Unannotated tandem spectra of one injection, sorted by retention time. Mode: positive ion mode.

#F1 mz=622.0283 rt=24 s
Strong:
622.0294
Weak:
125.9722, 167.9362, 210.9113, 232.9239, 246.9189, 264.9264, 269.9589, 274.9359, 289.9570, 310.9309, 331.9476, 351.9624, 373.9310, 393.9709, 413.9676, 415.9613, 444.1162, 475.9896, 478.9864, 526.8041, 540.0060

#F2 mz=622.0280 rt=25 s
Strong:
622.0281
Weak:
125.9888, 167.9357, 191.9613, 234.9134, 245.9382, 246.9221, 247.9209, 248.9144, 248.9778, 268.9246, 269.9360, 285.9569, 309.9562, 391.9665, 393.9739, 476.0056, 477.9966, 540.0073, 541.0103, 558.0250, 620.3156

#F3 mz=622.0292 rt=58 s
Strong:
622.0293
Weak:
185.9329, 196.9631, 204.9729, 210.9247, 212.9070, 240.8318, 246.9207, 250.9162, 267.9422, 270.0099, 285.9621, 289.9489, 331.9561, 333.8179, 333.9549, 346.9039, 367.9803, 393.9698, 413.9811, 437.7271, 476.0046

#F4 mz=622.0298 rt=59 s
Strong:
622.0289
Weak:
182.9705, 208.9678, 243.9440, 245.9350, 247.9254, 268.9270, 269.9215, 286.9408, 287.9485, 289.9450, 331.9590, 333.9496, 336.9569, 353.9499, 393.9714, 455.9781, 456.9625, 475.9996, 540.0107, 558.0078, 565.3998

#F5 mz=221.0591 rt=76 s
Strong:
185.0835, 186.0930, 221.0603
Weak:
107.0606, 108.0778, 132.9450, 148.8974, 156.0595, 180.9031, 187.0955, 196.9381, 198.0124, 215.9143

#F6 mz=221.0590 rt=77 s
Strong:
221.0605
Weak:
89.9381, 108.0679, 116.0710, 135.0363, 139.9614, 146.9597, 151.0368, 159.0662, 162.0211, 165.0577, 172.9757, 185.0770, 186.0887, 187.0915, 192.9347, 196.9244, 214.9339, 216.0071, 216.9791, 217.0317, 218.9626

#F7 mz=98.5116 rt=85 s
Strong:
86.0057, 87.0030, 94.9922, 96.0094
Weak:
81.9962

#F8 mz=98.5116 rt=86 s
Strong:
77.9980, 86.0074, 87.0029, 95.0105, 96.0076
Weak:
80.9361, 90.9432

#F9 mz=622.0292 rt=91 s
Strong:
622.0308
Weak:
145.0282, 204.9750, 206.9683, 220.9730, 230.9289, 232.9318, 243.9408, 245.9474, 246.9198, 287.9647, 288.9258, 312.0204, 330.9249, 351.9790, 371.9745, 393.9747, 413.9805, 477.9872, 540.0090, 547.6982, 558.0123

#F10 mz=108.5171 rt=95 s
Strong:
87.0035, 97.5131, 98.5114
Weak:
86.0048, 88.4266, 96.0072, 98.5699, 102.5133

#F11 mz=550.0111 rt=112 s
Strong:
207.0664, 211.9380, 464.8731, 526.9938, 527.5021, 546.1157
Weak:
113.9646, 132.9545, 134.0606, 177.0165, 177.0562, 184.0911, 233.0642, 244.9298, 343.1114, 407.8597, 418.8253, 422.1492, 469.3547, 470.9808, 509.9797, 526.9461

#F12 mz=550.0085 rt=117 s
Strong:
115.9562, 526.9890, 530.9506
Weak:
105.0367, 145.0267, 184.0939, 207.0683, 229.9161, 319.9337, 367.0797, 377.4546, 381.0328, 409.0912, 454.9230, 459.5320, 468.4993, 479.1366, 494.8296, 498.4414, 526.4645, 527.4954, 545.9445

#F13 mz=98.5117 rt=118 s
Strong:
87.0036, 96.0083, 98.5110
Weak:
85.5110, 89.5072, 96.5084

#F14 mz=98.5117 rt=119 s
Strong:
77.9985, 86.0060, 87.0040, 88.0062, 96.0089

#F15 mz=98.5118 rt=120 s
Strong:
86.0039, 87.0034, 96.0095
Weak:
82.9962, 90.9482

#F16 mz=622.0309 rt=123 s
Strong:
622.0281
Weak:
204.9797, 230.9243, 232.9206, 232.9862, 239.9430, 243.9300, 245.9363, 246.9168, 247.9295, 274.9315, 284.8034, 289.9403, 309.9450, 329.9589, 373.9579, 427.1298, 455.9965, 525.7973, 532.9572, 540.0122, 559.0366

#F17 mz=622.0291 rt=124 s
Strong:
622.0303
Weak:
162.9593, 228.9636, 229.9597, 243.9415, 245.9337, 248.9150, 289.9423, 291.9375, 309.9490, 338.7796, 351.9580, 393.9671, 437.8942, 441.3808, 477.9897, 478.9808, 520.9865, 540.0084, 586.6198, 603.4702, 612.5198

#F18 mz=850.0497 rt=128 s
Strong:
807.9981, 850.0511
Weak:
249.9163, 254.9709, 328.9772, 330.7180, 339.9389, 382.9302, 419.0135, 431.9533, 451.9759, 493.9658, 513.2373, 516.1151, 581.9948, 603.5947, 627.7742, 656.7081, 663.2673, 685.0140, 695.9805, 809.0108

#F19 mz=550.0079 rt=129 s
Strong:
115.9597, 527.0015, 527.4969, 538.4967
Weak:
133.9706, 209.0613, 210.9570, 267.0093, 274.0305, 283.0626, 338.9322, 349.0047, 382.0337, 406.9304, 445.0269, 459.0702, 471.4954, 478.9832, 495.9467, 528.0007, 536.9930, 537.5039

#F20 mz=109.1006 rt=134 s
Strong:
87.0044, 96.0103, 99.0120, 109.0990
Weak:
81.9371, 98.9494, 104.1078

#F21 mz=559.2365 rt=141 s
Strong:
160.0778, 175.0408, 207.0625, 208.0651, 559.2305
Weak:
147.0592, 148.0607, 148.0803, 149.0849, 177.0541, 191.1233, 308.9013, 308.9946, 324.1234, 336.1679, 338.1529, 351.1001, 380.4464, 411.8641, 495.0934, 500.4066, 500.9588

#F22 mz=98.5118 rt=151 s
Strong:
87.0018, 90.9524, 96.0088
Weak:
80.9376, 86.0345, 86.1116

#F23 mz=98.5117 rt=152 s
Strong:
86.0061, 87.0038, 96.0086
Weak:
80.9384, 90.9522, 95.0109

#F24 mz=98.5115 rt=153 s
Strong:
82.9963, 86.0067, 87.0031, 87.0312, 90.9457, 96.0095

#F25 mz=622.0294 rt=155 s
Strong:
622.0273
Weak:
116.9655, 131.9595, 185.0648, 188.0267, 227.9270, 243.9525, 245.9325, 246.9255, 247.9325, 250.9130, 265.9377, 276.0663, 276.9881, 287.9441, 291.9327, 311.9463, 413.9747, 539.9184, 540.0095, 549.4199, 558.0119

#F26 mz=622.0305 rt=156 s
Strong:
622.0292
Weak:
153.1236, 184.9657, 185.9500, 204.9775, 210.9194, 219.9389, 227.9252, 228.9051, 245.9330, 246.9804, 247.9296, 252.9321, 290.0035, 349.9663, 415.9642, 447.0876, 483.0740, 494.6677, 502.0579, 540.0085, 558.0172

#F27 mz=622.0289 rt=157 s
Strong:
622.0294
Weak:
167.9380, 205.9825, 243.9399, 254.9183, 268.9250, 270.8475, 274.9316, 276.8342, 287.9475, 289.9323, 297.0665, 306.9533, 331.9496, 351.9693, 391.9767, 393.9666, 415.9724, 455.9901, 477.0011, 540.0087, 560.0181

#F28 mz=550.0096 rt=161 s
Strong:
485.4143, 526.9913
Weak:
115.9581, 167.9421, 185.1122, 194.9573, 207.0651, 219.0747, 285.9102, 301.9580, 335.9907, 341.2308, 363.8185, 367.0834, 371.4047, 399.1711, 412.9314, 441.0833, 483.0089, 526.0038, 527.4834, 531.5055

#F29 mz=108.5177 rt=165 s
Strong:
87.0022, 90.9507, 96.0072, 96.9560, 98.0164, 99.0135
Weak:
89.9504

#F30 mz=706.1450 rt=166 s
Strong:
177.0567, 357.0067, 375.0163, 393.0289, 429.0223, 459.0345, 520.0594, 683.1237, 684.1304
Weak:
291.0129, 292.9702, 341.9910, 386.9811, 401.0884, 416.0211, 431.0350, 435.0459, 443.0479, 453.0237, 503.0581, 519.0564, 681.1350

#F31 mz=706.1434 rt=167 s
Strong:
158.9782, 177.0558, 278.9623, 342.9931, 357.0134, 373.0022, 375.0185, 393.0328, 417.0254, 431.0569, 443.0475, 459.0516, 518.0399, 519.0672, 520.0652, 665.1243, 683.1222, 684.1298
Weak:
234.9983, 344.0004, 391.0044, 441.0237

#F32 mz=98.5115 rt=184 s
Strong:
87.0040, 96.0086
Weak:
90.9467, 95.0105

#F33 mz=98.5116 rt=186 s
Strong:
86.0058, 87.0036, 96.0097
Weak:
90.9460, 95.0118, 95.9689, 96.0637, 96.0871

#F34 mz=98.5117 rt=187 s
Strong:
87.0043, 96.0098
Weak:
77.9981, 95.0110, 97.0061

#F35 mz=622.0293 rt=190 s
Strong:
622.0312
Weak:
86.0973, 182.9620, 204.9796, 221.9458, 227.9204, 232.9753, 247.9344, 287.9440, 290.9249, 309.9702, 334.9225, 391.9773, 411.9769, 443.0696, 455.9916, 472.9408, 475.9924, 477.9925, 527.1708, 558.0144, 620.2874

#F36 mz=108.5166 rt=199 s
Strong:
77.9994, 87.0033, 90.9469, 96.0093, 98.0138, 98.9487

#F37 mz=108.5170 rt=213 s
Strong:
86.0050, 87.0034, 95.9984, 96.0096, 98.9461, 99.0102, 105.0121

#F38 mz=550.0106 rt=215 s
Strong:
115.9610, 526.9888
Weak:
133.9687, 140.9811, 232.9216, 238.9557, 250.9139, 301.0905, 337.8316, 341.8645, 374.9367, 412.2982, 470.9662, 483.4722, 492.8142, 504.9373, 507.9840, 517.2861, 527.4965, 530.9873, 537.0054, 540.0158

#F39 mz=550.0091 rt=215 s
Strong:
466.8888, 505.0180, 525.9839, 526.9905
Weak:
115.9583, 133.9708, 152.9654, 167.0035, 228.9266, 266.9233, 317.0606, 370.9997, 374.8636, 377.8778, 404.3980, 428.8960, 452.9293, 509.4253, 526.4869, 527.4762, 531.0107, 536.9897

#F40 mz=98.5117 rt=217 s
Strong:
87.0044, 96.0081
Weak:
86.0052, 87.0336, 90.9475

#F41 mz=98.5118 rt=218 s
Strong:
77.9970, 86.9326, 87.0052, 96.0094
Weak:
86.9802, 90.9452

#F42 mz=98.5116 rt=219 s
Strong:
87.0030, 96.0098
Weak:
95.0113

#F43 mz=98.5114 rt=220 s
Strong:
87.0034, 96.0084
Weak:
82.9978, 86.9488, 90.9470, 95.0086, 96.8923

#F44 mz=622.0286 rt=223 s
Strong:
622.0267
Weak:
167.9393, 206.9798, 223.1146, 243.9353, 245.9272, 247.9336, 259.1187, 288.9304, 292.9400, 309.9539, 323.9590, 329.9462, 331.9534, 349.9821, 443.8551, 455.9948, 467.2433, 539.9993, 558.0085, 582.0314, 619.4673

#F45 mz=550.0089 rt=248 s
Strong:
202.9404, 247.9289, 526.9951, 527.4858, 529.0120, 538.5015
Weak:
166.0240, 186.9498, 201.0261, 230.1343, 323.9269, 335.8864, 339.9398, 366.8749, 370.9585, 395.9865, 423.9996, 437.7753, 470.9628, 476.3978, 510.0019, 528.0012

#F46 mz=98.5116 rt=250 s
Strong:
86.0074, 87.0028, 96.0080
Weak:
77.9983, 82.0133, 88.9517

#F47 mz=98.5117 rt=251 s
Strong:
87.0038, 96.0084
Weak:
82.9969, 90.9499, 97.0099

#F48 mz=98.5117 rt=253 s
Strong:
87.0034, 96.0093
Weak:
77.9986, 82.9958, 90.9547, 95.0090

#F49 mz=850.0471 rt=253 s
Strong:
180.9525, 527.3398, 713.7758, 807.9927, 809.0040
Weak:
164.0332, 173.0799, 283.0028, 320.9134, 335.8689, 460.9805, 462.0070, 471.7531, 665.0629, 675.9842, 707.0124, 708.3785, 723.1030, 724.8625, 764.8329, 778.5437, 807.0204

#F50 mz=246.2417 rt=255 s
Strong:
246.2447
Weak:
106.0858, 146.9773, 149.0417, 150.9781, 181.0029, 200.8480, 202.9631, 202.9794, 239.9422, 240.9687

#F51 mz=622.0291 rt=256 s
Strong:
622.0262
Weak:
147.0095, 207.9167, 225.9435, 226.9701, 243.9452, 245.9356, 247.9306, 257.9662, 287.9694, 307.9686, 309.9528, 332.0026, 351.9744, 378.2431, 382.9171, 393.9709, 395.3483, 413.9856, 427.0278, 477.9913, 540.0070

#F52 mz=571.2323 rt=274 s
Strong:
117.0706, 159.1177, 323.1748, 571.2297
Weak:
117.0245, 127.0396, 131.0884, 157.0993, 177.1249, 177.9925, 191.0161, 200.1147, 232.0576, 296.2885, 324.1802, 377.3951, 451.0072, 461.2638, 509.1834, 525.9893, 527.6640, 540.4929

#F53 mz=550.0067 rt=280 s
Strong:
74.9051, 115.9579, 133.9712, 177.0503, 294.9272, 486.1129, 515.4843, 526.9952, 527.4995
Weak:
164.9572, 250.9122, 251.9038, 358.9370, 414.9214, 415.7851, 495.3094, 498.2232, 498.4774, 519.2527, 531.9946, 537.9882, 538.4969

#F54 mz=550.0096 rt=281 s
Strong:
115.9594, 526.9939
Weak:
133.9723, 146.0934, 220.8831, 247.0374, 319.8701, 320.9508, 332.1650, 335.3716, 337.1044, 407.8543, 427.8900, 444.3910, 450.9454, 459.4307, 469.5679, 502.0010, 519.0224, 527.4952, 531.4336, 538.4984

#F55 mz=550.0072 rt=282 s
Strong:
133.9705, 162.9661, 482.3092, 526.9896, 527.4756
Weak:
128.9628, 145.0249, 146.1042, 209.0667, 365.1482, 426.8062, 466.4829, 482.4875, 483.3086, 489.1170, 519.2804, 526.0014, 526.4894, 527.9855, 530.0508, 531.9798, 534.8073

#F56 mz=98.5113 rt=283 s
Strong:
77.9984, 87.0034, 96.0074
Weak:
90.9516

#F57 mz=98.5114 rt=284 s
Strong:
78.0012, 87.0030, 90.9489, 96.0093
Weak:
86.0069

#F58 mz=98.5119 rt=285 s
Strong:
87.0041, 96.0105
Weak:
82.9960, 86.0075, 88.0019, 88.0439, 89.9396, 90.9461

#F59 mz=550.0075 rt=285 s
Strong:
92.9454, 115.9605, 144.9215, 408.1078, 444.3341, 526.9931, 527.4916, 528.0048, 528.4906, 540.2294, 547.3583
Weak:
95.0082, 172.9743, 193.0466, 197.0360, 236.9630, 260.1208, 319.8925, 321.9294, 415.0495, 470.5426, 482.0609

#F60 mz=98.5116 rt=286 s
Strong:
86.0055, 87.0049, 96.0086
Weak:
95.0109

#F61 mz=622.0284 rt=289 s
Strong:
622.0254
Weak:
125.9884, 164.9509, 208.9722, 233.0919, 247.9289, 248.9165, 267.9412, 284.2451, 290.9084, 309.9536, 329.9299, 353.9606, 371.9688, 393.8441, 393.9775, 405.1694, 422.9596, 475.9774, 513.3471, 538.0336, 540.0242

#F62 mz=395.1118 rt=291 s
Strong:
365.0581, 393.2895, 395.1160
Weak:
201.9781, 205.0862, 256.9366, 258.8963, 276.9107, 292.8054, 293.9112, 299.9055, 311.8130, 331.2113, 334.8622, 337.0718, 337.1160, 351.1549, 357.0867, 365.1921, 379.0731, 380.0316, 389.3216

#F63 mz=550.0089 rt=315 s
Strong:
133.9720, 285.9777, 378.7816, 394.9072, 526.9919, 527.4849, 528.0045
Weak:
89.0551, 115.9582, 123.9584, 131.9685, 229.0834, 319.9287, 439.4413, 480.9925, 488.6982, 494.0594, 501.7518, 511.0400, 520.0225, 526.1790, 526.4792

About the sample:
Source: Citrus sinensis
Instrument: maXis 4G
This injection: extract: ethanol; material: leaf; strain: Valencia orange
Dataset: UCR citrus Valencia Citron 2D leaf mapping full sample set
